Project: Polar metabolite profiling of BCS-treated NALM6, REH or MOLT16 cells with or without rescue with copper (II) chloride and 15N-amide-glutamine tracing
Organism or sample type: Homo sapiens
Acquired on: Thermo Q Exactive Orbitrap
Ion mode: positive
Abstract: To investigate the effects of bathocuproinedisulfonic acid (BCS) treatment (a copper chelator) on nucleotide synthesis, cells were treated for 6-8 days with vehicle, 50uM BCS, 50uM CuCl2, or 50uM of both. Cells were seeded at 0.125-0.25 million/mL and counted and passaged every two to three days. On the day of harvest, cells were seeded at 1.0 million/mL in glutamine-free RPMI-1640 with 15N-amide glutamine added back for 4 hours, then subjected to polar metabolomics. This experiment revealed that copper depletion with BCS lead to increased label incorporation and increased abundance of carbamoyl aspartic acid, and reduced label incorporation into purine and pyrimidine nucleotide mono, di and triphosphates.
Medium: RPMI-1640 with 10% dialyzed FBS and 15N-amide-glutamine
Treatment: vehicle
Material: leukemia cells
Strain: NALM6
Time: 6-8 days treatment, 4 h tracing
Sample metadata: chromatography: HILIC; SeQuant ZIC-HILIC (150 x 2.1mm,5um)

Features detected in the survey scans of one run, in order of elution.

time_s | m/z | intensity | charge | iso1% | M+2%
190 | 313.102 | 5.9e5 | 1 | 16 | -
190 | 130.086 | 4.2e5 | - | - | -
190 | 103.087 | 3.2e5 | - | - | -
190 | 148.097 | 1.9e5 | - | - | -
190 | 462.966 | 8.3e4 | - | - | -
190 | 194.118 | 8.2e4 | - | - | -
190 | 159.077 | 7.5e4 | - | - | -
192 | 198.076 | 7.6e4 | - | - | -
192 | 295.210 | 6.1e4 | - | - | -
193 | 112.087 | 3.6e5 | - | - | -
193 | 170.093 | 1.8e5 | - | - | -
195 | 98.071 | 6.4e5 | - | - | -
195 | 101.071 | 4.1e5 | - | - | -
195 | 137.082 | 3.4e5 | - | - | -
195 | 110.071 | 2.7e5 | - | - | -
195 | 204.123 | 1.3e5 | - | - | -
195 | 229.118 | 8.4e4 | - | - | -
195 | 134.071 | 6.4e4 | - | - | -
195 | 172.061 | 6.3e4 | - | - | -
196 | 126.055 | 1.4e5 | - | - | -
198 | 303.070 | 1.6e5 | - | - | -
198 | 147.077 | 1.4e5 | - | - | -
198 | 217.070 | 1.1e5 | - | - | -
198 | 348.091 | 7.7e4 | - | - | -
199 | 498.880 | 3.0e5 | - | - | -
199 | 277.218 | 1.6e5 | - | - | -
201 | 218.066 | 2.4e5 | - | - | -
202 | 243.111 | 2.4e5 | - | - | -
202 | 480.948 | 1.9e5 | - | - | -
202 | 316.065 | 1.5e5 | - | - | -
202 | 207.074 | 1.5e5 | - | - | -
202 | 116.071 | 1.1e5 | - | - | -
202 | 158.118 | 8.1e4 | - | - | -
202 | 448.232 | 8.0e4 | - | - | -
202 | 272.059 | 8.0e4 | - | - | -
202 | 315.173 | 7.7e4 | - | - | -
202 | 133.101 | 6.3e4 | - | - | -
202 | 704.517 | 6.2e4 | - | - | -
204 | 482.905 | 6.5e5 | - | - | -
204 | 222.097 | 3.1e5 | - | - | -
